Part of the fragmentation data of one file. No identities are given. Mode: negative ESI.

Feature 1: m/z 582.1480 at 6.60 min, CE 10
113.0242 3
175.0247 3
357.0828 100

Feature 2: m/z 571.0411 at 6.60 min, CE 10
212.0025 6
213.0054 1
285.0617 3
535.0629 3
571.0396 100

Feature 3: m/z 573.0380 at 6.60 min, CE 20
113.0239 2
193.0349 2
319.0667 10
348.0409 2
435.0283 3
535.0627 40
537.0602 81
573.0366 100

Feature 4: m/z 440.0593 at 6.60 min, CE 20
96.9592 7
113.0233 2
206.0675 3
271.0817 3
272.0395 6
382.0999 100
383.1031 13
397.1723 5
404.0815 7
440.0585 29

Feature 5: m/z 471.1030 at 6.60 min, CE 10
224.0562 6
471.1020 100

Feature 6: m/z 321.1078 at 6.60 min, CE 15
174.9561 1
224.0566 1
241.0720 1
259.1067 1
303.0966 12
321.1071 100

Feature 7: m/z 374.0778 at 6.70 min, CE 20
113.0235 1
241.1189 1
242.0348 6
374.0773 100

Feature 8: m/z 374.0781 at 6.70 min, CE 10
356.1466 1
374.0776 100

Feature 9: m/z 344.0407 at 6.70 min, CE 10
113.0240 1
168.0662 1
175.0244 1
305.9084 1
344.0402 100

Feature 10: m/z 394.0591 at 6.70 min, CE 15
113.0243 1
196.0439 1
394.0581 100

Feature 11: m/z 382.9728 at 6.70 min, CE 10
96.9595 3
263.0228 49
264.0262 4
336.9430 4
382.9724 100

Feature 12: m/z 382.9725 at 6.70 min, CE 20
96.9591 4
263.0225 100
264.0259 8
336.9424 3
382.9722 6

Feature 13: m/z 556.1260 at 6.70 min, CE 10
224.0565 19
331.0608 100

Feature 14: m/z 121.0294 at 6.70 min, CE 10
93.0344 6
121.0293 100

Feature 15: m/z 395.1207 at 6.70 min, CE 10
113.0241 1
175.0245 1
175.0611 1
327.0016 1
327.0257 2
358.9630 1
395.1198 100

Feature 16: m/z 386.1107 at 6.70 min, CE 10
113.0243 2
175.0249 1
224.0566 5
386.1094 100

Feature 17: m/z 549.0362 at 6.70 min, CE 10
96.9592 1
252.0180 1
263.0226 20
264.0259 1
549.0352 100

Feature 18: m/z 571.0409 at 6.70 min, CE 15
193.0353 1
212.0022 6
213.0054 1
285.0615 2
319.0670 2
535.0629 25
571.0394 100

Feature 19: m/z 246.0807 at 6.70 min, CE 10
117.0376 64
118.0410 3
143.0711 6
179.0460 21
246.0806 100

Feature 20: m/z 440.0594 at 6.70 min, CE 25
96.9592 16
113.0235 6
115.0027 6
160.8411 3
175.0235 2
206.0677 15
211.1077 2
250.0575 3
271.0818 6
272.0397 9
278.9040 4
301.8860 2
382.0999 100
383.1031 13
397.1723 14
404.0820 2
440.0592 5

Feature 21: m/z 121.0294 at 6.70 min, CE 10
93.0344 6
121.0293 100

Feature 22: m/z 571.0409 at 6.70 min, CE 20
193.0351 2
212.0022 13
285.0617 5
319.0671 10
433.0310 4
535.0629 100
571.0395 83

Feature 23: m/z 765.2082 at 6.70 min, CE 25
96.9586 3
115.0022 4
206.0670 10
250.0567 2
382.0993 100
383.1026 10

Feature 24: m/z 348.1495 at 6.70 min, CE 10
219.1060 4
304.0758 1
318.1100 1
331.0938 2
348.1486 100

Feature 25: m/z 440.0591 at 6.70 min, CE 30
71.0127 3
96.9592 17
113.0234 6
115.0028 19
134.0462 8
204.9802 3
206.0675 62
207.0715 4
211.1074 3
250.0575 10
252.0983 3
254.0285 3
266.0890 5
271.0817 2
272.0396 12
278.9037 2
323.1710 3
367.1613 2
382.0999 100
383.1029 12
397.1718 7

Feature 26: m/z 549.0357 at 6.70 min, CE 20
263.0223 100
264.0256 7
549.0346 10

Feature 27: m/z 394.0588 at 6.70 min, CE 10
394.0579 100

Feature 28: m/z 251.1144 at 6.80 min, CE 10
101.0243 1
251.1139 100

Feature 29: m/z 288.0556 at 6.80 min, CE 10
120.9963 1
208.0980 1
288.0550 100

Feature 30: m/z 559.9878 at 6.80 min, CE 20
263.0222 100
264.0256 7

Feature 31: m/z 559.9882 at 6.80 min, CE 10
263.0226 100
264.0259 6

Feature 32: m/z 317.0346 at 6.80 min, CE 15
113.0243 1
237.0770 8
317.0339 100

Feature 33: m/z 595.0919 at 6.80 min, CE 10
263.0227 100
264.0260 6

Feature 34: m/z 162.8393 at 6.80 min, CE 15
82.0297 1
118.9927 2
119.0502 2
162.8391 100

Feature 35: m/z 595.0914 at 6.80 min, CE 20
96.9586 3
263.0221 100
264.0255 8

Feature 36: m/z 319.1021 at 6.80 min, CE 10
251.1139 63
273.0960 3
319.1014 100

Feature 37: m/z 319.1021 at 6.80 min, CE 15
185.0432 3
237.0770 3
251.1139 100
273.0959 3
319.1016 24

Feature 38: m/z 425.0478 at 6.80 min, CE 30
96.9591 28
113.0231 3
115.0504 4
124.0394 14
168.0293 100
169.0327 5
211.1080 4
212.0192 5
233.9521 7
234.9804 7
305.0801 3
305.9367 3
363.8865 4

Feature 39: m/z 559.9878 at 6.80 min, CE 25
96.9590 3
263.0223 100
264.0256 7
438.0966 3

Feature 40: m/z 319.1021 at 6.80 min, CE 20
185.0433 3
237.0771 5
251.1139 100
319.1023 3

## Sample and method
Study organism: Homo sapiens
Project: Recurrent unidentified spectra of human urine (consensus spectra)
